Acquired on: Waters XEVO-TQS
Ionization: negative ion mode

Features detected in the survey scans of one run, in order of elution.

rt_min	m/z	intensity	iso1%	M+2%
9.79	480.195	1.2e6	-	-
9.79	399.219	9.0e5	-	-
9.84	311.326	1.3e6	-	-
9.84	398.707	1.1e6	-	-
9.84	252.749	1.0e6	-	-
9.84	226.822	9.8e5	-	-
9.88	399.027	1.8e6	-	-
9.88	421.047	1.7e6	-	-
9.88	425.080	1.5e6	-	-
9.88	136.680	1.0e6	-	-
9.93	310.749	1.4e6	-	-
9.93	114.592	1.2e6	-	-
9.93	498.439	9.9e5	-	-
9.97	398.899	1.3e6	-	-
9.97	293.145	1.3e6	-	-
9.97	310.621	1.3e6	-	-
9.97	269.074	1.2e6	-	-
9.97	269.202	1.1e6	-	-
9.97	296.986	1.1e6	-	-
10.01	256.526	2.6e6	-	-
10.01	632.220	1.8e6	-	-
10.01	253.390	1.5e6	-	-
10.01	151.917	1.4e6	-	-
10.01	451.710	1.3e6	-	-
10.01	399.283	1.3e6	-	-
10.01	293.273	1.2e6	-	-
10.06	117.217	2.0e6	-	-
10.06	480.067	1.5e6	-	-
10.06	268.690	1.4e6	-	-
10.06	265.425	1.2e6	-	-
10.06	421.816	1.0e6	-	-
10.10	421.176	2.1e6	-	-
10.10	180.343	1.8e6	-	-
10.10	241.226	1.6e6	-	-
10.10	451.902	1.4e6	-	-
10.10	114.656	1.3e6	-	-
10.10	310.685	1.3e6	-	-
10.10	452.414	1.2e6	-	-
10.15	76.433	1.7e6	-	-
10.15	632.604	1.6e6	-	-
10.15	421.880	1.2e6	-	-
10.15	140.521	1.1e6	-	-
10.15	284.566	1.1e6	-	-
10.15	280.981	8.0e5	-	-
10.19	325.409	2.5e6	-	-
10.19	241.994	2.1e6	-	-
10.19	114.976	1.7e6	-	-
10.19	115.168	8.5e5	-	-
10.23	264.657	2.2e6	-	-
10.23	252.877	1.7e6	-	-
10.23	339.109	1.6e6	-	-
10.23	498.311	1.3e6	-	-
10.23	242.058	9.6e5	-	-
10.28	151.405	2.3e6	-	-
10.28	267.218	2.3e6	-	-
10.28	451.838	2.0e6	-	-
10.28	576.020	1.8e6	-	-
10.28	119.329	1.7e6	-	-
10.28	199.165	1.5e6	-	-
10.28	499.143	1.5e6	-	-
10.28	399.347	1.2e6	-	-
10.32	179.575	2.2e6	-	-
10.32	267.089	2.2e6	-	-
10.32	338.981	1.9e6	-	-
10.32	452.542	1.7e6	-	-
10.32	115.104	1.6e6	-	-
10.32	242.250	1.5e6	-	-
10.32	241.290	1.3e6	-	-
10.37	452.734	1.8e6	-	-
10.37	241.098	1.7e6	-	-
10.37	152.045	1.7e6	-	-
10.37	266.705	1.6e6	-	-
10.41	420.855	2.4e6	-	-
10.41	576.404	2.0e6	-	-
10.41	114.848	1.9e6	-	-
10.41	479.939	1.8e6	-	-
10.41	114.784	1.7e6	-	-
10.41	293.209	1.7e6	-	-
10.41	292.953	1.4e6	-	-
10.41	324.577	1.3e6	-	-
10.41	311.454	1.1e6	-	-
10.41	140.649	1.1e6	-	-
10.45	479.747	3.6e6	-	-
10.45	420.663	2.2e6	-	-
10.45	253.133	1.8e6	-	-
10.45	264.593	1.5e6	-	-
10.45	268.946	1.4e6	-	-
10.45	421.368	1.3e6	-	-
10.50	59.722	1.8e6	-	-
10.50	632.668	1.7e6	-	-
10.50	252.813	1.6e6	-	-
10.50	199.037	1.5e6	-	-
10.50	171.188	1.5e6	-	-
10.54	632.284	2.5e6	-	-
10.54	420.791	2.2e6	-	-
10.54	284.502	2.1e6	-	-
10.54	253.069	1.7e6	-	-
10.54	135.655	1.7e6	-	-
10.58	255.950	2.8e6	-	-
10.58	480.067	2.3e6	-	-
10.58	292.825	2.0e6	-	-
10.58	452.478	1.6e6	-	-
10.58	576.596	1.5e6	-	-
10.58	136.232	1.5e6	-	-
10.58	284.566	1.2e6	-	-
10.58	338.725	1.2e6	-	-
10.63	292.889	2.6e6	-	-
10.63	632.220	2.5e6	-	-
10.63	452.222	2.1e6	-	-
10.63	576.148	1.8e6	-	-
10.63	632.540	1.8e6	-	-
10.63	451.902	1.8e6	-	-
10.63	339.237	1.8e6	-	-
10.63	396.786	1.4e6	-	-
10.67	451.582	3.6e6	-	-
10.67	150.445	2.1e6	-	-
10.67	269.074	2.0e6	-	-
10.67	116.961	1.8e6	-	-
10.67	77.265	1.5e6	-	-
10.67	241.930	1.4e6	-	-
10.67	452.670	1.3e6	-	-
10.72	479.811	3.5e6	-	-
10.72	451.774	2.3e6	-	-
10.72	479.875	2.3e6	-	-
10.72	452.350	1.9e6	-	-
10.72	695.204	1.1e6	-	-
10.72	695.332	1.0e6	-	-
10.76	420.919	2.8e6	-	-
10.76	421.816	2.7e6	-	-
10.76	479.683	2.6e6	-	-
10.76	256.462	2.3e6	-	-
10.76	425.272	2.2e6	-	-
10.80	449.597	3.9e6	-	-
10.80	478.787	3.8e6	-	-
10.80	179.895	3.0e6	-	-
10.80	283.734	2.4e6	-	-
10.80	452.286	2.2e6	-	-
10.80	480.707	1.6e6	-	-
10.80	267.218	1.5e6	-	-
10.80	632.604	1.4e6	-	-
10.80	268.754	1.4e6	-	-
10.80	480.579	1.3e6	-	-
10.80	241.034	1.2e6	-	-
10.85	452.158	2.3e6	-	-
10.85	576.020	2.1e6	-	-
10.85	293.145	2.0e6	-	-
10.85	452.606	1.8e6	-	-
10.85	480.451	1.7e6	-	-
10.85	339.173	1.6e6	-	-
10.85	173.300	1.5e6	-	-
10.85	240.970	1.4e6	-	-
10.85	115.040	1.3e6	-	-
10.85	242.250	1.2e6	-	-
10.89	576.212	2.6e6	-	-
10.89	242.186	1.5e6	-	-
10.89	576.468	1.4e6	-	-
10.89	632.092	1.2e6	-	-
10.94	451.134	4.8e6	-	-
10.94	451.518	3.5e6	-	-
10.94	498.887	3.4e6	-	-
10.94	632.476	2.4e6	-	-
10.94	339.109	2.2e6	-	-
10.94	180.343	2.0e6	-	-
10.94	632.732	1.8e6	-	-
10.94	266.897	1.8e6	-	-
10.94	453.374	1.5e6	-	-
10.98	478.979	4.8e6	-	-
10.98	604.504	1.3e6	-	-
11.02	479.619	3.4e6	-	-
11.02	632.412	2.9e6	-	-
11.02	452.030	2.3e6	-	-
11.02	269.330	2.0e6	-	-
11.02	576.148	1.8e6	-	-
11.02	498.439	1.5e6	-	-
11.07	136.168	2.9e6	-	-
11.07	498.503	2.6e6	-	-
11.07	498.823	2.6e6	-	-
11.07	576.340	2.0e6	-	-
11.07	297.178	1.9e6	-	-
11.07	253.133	1.8e6	-	-
11.07	242.058	1.6e6	-	-
11.11	325.281	3.7e6	-	-
11.11	480.259	2.3e6	-	-
11.11	480.323	2.3e6	-	-
11.11	453.950	2.2e6	-	-
11.11	93.208	1.8e6	-	-
11.11	253.261	1.6e6	-	-
11.11	156.463	1.5e6	-	-
11.16	311.198	4.3e6	-	-
11.16	479.875	3.8e6	-	-
11.16	480.195	3.2e6	-	-
11.16	264.529	2.3e6	-	-
11.16	576.084	2.2e6	-	-
11.16	199.229	1.8e6	-	-
11.20	180.087	3.4e6	-	-
11.20	477.635	3.1e6	-	-
11.20	479.555	3.1e6	-	-
11.20	451.902	2.2e6	-	-
11.20	268.818	1.8e6	-	-
11.20	252.941	1.4e6	-	-
11.20	425.016	1.4e6	-	-
11.24	450.750	5.2e6	-	-
11.24	339.237	3.0e6	-	-
11.24	284.566	2.0e6	-	-
11.24	631.964	1.9e6	-	-
11.24	498.375	1.9e6	-	-
11.29	498.951	3.5e6	-	-
11.29	421.111	2.6e6	-	-
11.29	311.454	2.4e6	-	-
11.29	339.301	2.3e6	-	-
11.29	451.838	2.2e6	-	-
11.29	452.094	2.1e6	-	-
11.29	452.222	1.8e6	-	-
11.33	451.390	5.4e6	-	-
11.33	283.990	2.7e6	-	-
11.33	227.014	2.6e6	-	-
11.33	398.835	2.1e6	-	-
11.33	454.142	1.9e6	-	-
11.38	425.144	2.2e6	-	-
11.38	199.165	2.0e6	-	-
11.38	117.153	2.0e6	-	-
11.38	297.050	1.9e6	-	-
11.42	118.689	6.4e6	-	-
11.42	479.235	3.8e6	-	-
11.42	284.502	2.6e6	-	-
11.42	151.405	2.3e6	-	-
11.42	116.897	1.7e6	-	-
11.42	114.976	1.6e6	-	-
11.42	92.888	1.4e6	-	-
11.46	135.463	2.3e6	-	-
11.46	266.961	2.0e6	-	-
11.46	136.232	1.9e6	-	-
11.46	632.412	1.3e6	-	-
11.51	265.041	3.8e6	-	-
11.51	140.585	2.9e6	-	-
11.51	480.003	1.8e6	-	-
11.51	292.697	1.8e6	-	-
11.55	94.424	6.3e6	-	-
11.55	196.476	2.4e6	-	-
11.55	425.080	1.9e6	-	-
11.55	141.289	1.9e6	-	-
11.55	576.020	1.7e6	-	-
11.55	172.340	1.5e6	-	-
11.59	338.789	3.8e6	-	-
11.59	284.310	2.8e6	-	-
11.59	135.527	2.7e6	-	-
11.59	136.936	2.5e6	-	-
11.59	310.557	1.9e6	-	-
11.59	240.842	1.8e6	-	-
11.59	116.833	1.6e6	-	-
11.64	310.621	4.7e6	-	-
11.64	310.877	3.9e6	-	-
11.64	325.473	3.7e6	-	-
11.64	420.919	3.5e6	-	-
11.64	283.798	3.0e6	-	-
11.64	479.939	3.0e6	-	-
11.64	421.304	3.0e6	-	-
11.64	204.927	2.2e6	-	-
11.64	264.593	2.1e6	-	-
11.64	452.414	2.0e6	-	-
11.64	242.314	2.0e6	-	-
11.64	325.537	1.8e6	-	-
11.64	220.932	1.8e6	-	-
11.64	454.078	1.7e6	-	-
11.68	325.089	4.5e6	-	-
11.68	310.685	3.1e6	-	-
11.68	135.591	3.0e6	-	-
11.68	292.953	2.8e6	-	-
11.68	293.017	2.8e6	-	-
11.68	293.145	2.3e6	-	-
11.68	116.961	2.1e6	-	-
11.68	632.604	2.0e6	-	-
11.68	498.503	1.9e6	-	-
11.68	498.951	1.8e6	-	-
11.68	174.837	1.3e6	-	-
11.73	269.074	3.2e6	-	-
11.73	173.300	2.9e6	-	-
11.73	311.390	2.7e6	-	-
11.73	576.276	2.5e6	-	-
11.73	226.822	1.7e6	-	-
11.77	119.137	5.7e6	-	-
11.77	135.783	4.4e6	-	-
11.77	325.153	4.2e6	-	-
11.77	265.297	2.9e6	-	-
11.77	498.631	2.5e6	-	-
11.77	198.781	2.4e6	-	-
11.77	296.858	2.4e6	-	-
11.77	338.597	2.3e6	-	-
11.77	576.340	1.9e6	-	-
11.77	452.222	1.9e6	-	-
11.77	159.088	1.5e6	-	-
11.81	94.552	8.5e6	-	-
11.81	173.044	7.9e6	-	-
11.81	76.945	7.3e6	-	-
11.81	119.073	5.7e6	-	-
11.81	95.320	5.0e6	-	-
11.81	196.988	4.6e6	-	-
11.81	118.497	4.3e6	-	-
11.81	478.851	4.2e6	-	-
11.81	264.849	3.8e6	-	-
11.81	135.975	3.5e6	-	-
11.81	420.663	2.4e6	-	-
11.81	324.577	2.0e6	-	-
11.81	227.078	2.0e6	-	-
11.81	176.694	1.7e6	-	-
11.86	76.561	6.5e6	-	-
11.86	118.881	6.3e6	-	-
11.86	76.497	5.8e6	-	-
11.86	238.921	2.2e6	-	-
11.86	156.463	2.2e6	-	-
11.86	420.599	2.0e6	-	-
11.86	117.025	1.9e6	-	-
11.86	204.799	1.8e6	-	-
11.90	173.172	7.1e6	-	-
11.90	310.813	3.6e6	-	-
11.90	324.833	3.6e6	-	-
11.90	283.926	3.5e6	-	-
11.90	420.727	3.4e6	-	-
11.90	311.262	3.3e6	-	-
11.90	324.705	3.3e6	-	-
11.90	282.582	3.1e6	-	-
11.90	339.429	2.7e6	-	-
11.90	296.602	2.7e6	-	-
11.90	180.215	2.5e6	-	-
11.90	140.585	2.4e6	-	-
11.90	421.432	2.1e6	-	-
11.90	238.985	1.9e6	-	-
11.90	240.970	1.8e6	-	-
11.90	281.173	1.6e6	-	-
11.90	576.148	1.6e6	-	-
11.95	95.256	7.6e6	-	-
11.95	199.229	3.7e6	-	-
11.95	241.034	2.9e6	-	-
11.95	451.710	2.5e6	-	-
11.95	179.639	2.5e6	-	-
11.95	425.016	1.9e6	-	-
11.99	154.798	5.5e6	-	-
11.99	118.561	4.5e6	-	-
11.99	196.732	4.2e6	-	-
11.99	255.822	3.1e6	-	-
11.99	154.414	2.9e6	-	-
11.99	269.010	2.3e6	-	-
11.99	451.902	2.1e6	-	-
11.99	199.101	1.9e6	-	-
11.99	197.372	1.9e6	-	-
11.99	177.142	1.8e6	-	-
11.99	399.091	1.8e6	-	-
12.03	118.753	5.5e6	-	-
12.03	157.231	4.0e6	-	-
12.03	265.105	3.9e6	-	-
12.03	311.070	3.9e6	-	-
12.03	255.886	3.4e6	-	-
12.03	451.646	2.8e6	-	-
12.03	399.027	2.6e6	-	-
12.03	480.003	2.0e6	-	-
12.08	76.881	8.1e6	-	-
12.08	119.009	7.1e6	-	-
12.08	76.625	6.6e6	-	-
12.08	77.009	6.4e6	-	-
12.08	118.817	5.8e6	-	-
12.08	76.433	5.4e6	-	-
12.08	119.265	5.3e6	-	-
12.08	197.180	4.1e6	-	-
12.08	324.897	3.9e6	-	-
12.08	325.217	3.9e6	-	-
12.08	420.791	3.6e6	-	-
12.08	310.749	3.3e6	-	-
12.08	324.641	2.9e6	-	-
12.08	196.540	2.8e6	-	-
12.08	310.557	2.7e6	-	-
12.08	116.897	2.2e6	-	-
12.12	135.847	4.6e6	-	-
12.12	339.173	3.8e6	-	-
12.12	179.703	3.5e6	-	-
12.12	324.961	3.2e6	-	-
12.12	479.683	2.9e6	-	-
12.12	479.619	2.6e6	-	-
12.12	116.704	2.2e6	-	-
12.12	232.967	1.7e6	-	-
12.17	155.118	5.7e6	-	-
12.17	311.326	4.9e6	-	-
12.17	324.769	4.3e6	-	-
12.17	421.240	3.8e6	-	-
12.17	421.368	2.8e6	-	-
12.17	398.963	2.6e6	-	-
12.17	220.932	2.1e6	-	-
12.17	174.645	2.0e6	-	-
12.17	140.521	1.9e6	-	-
12.21	136.104	4.3e6	-	-
12.21	173.300	3.5e6	-	-
12.21	339.045	3.5e6	-	-
12.21	420.983	3.2e6	-	-
12.21	421.047	3.2e6	-	-
12.21	339.365	2.5e6	-	-
12.21	284.438	2.5e6	-	-
12.21	325.473	2.4e6	-	-
12.21	292.761	2.2e6	-	-
12.25	154.990	6.2e6	-	-
12.25	154.862	6.1e6	-	-
12.25	119.201	5.8e6	-	-
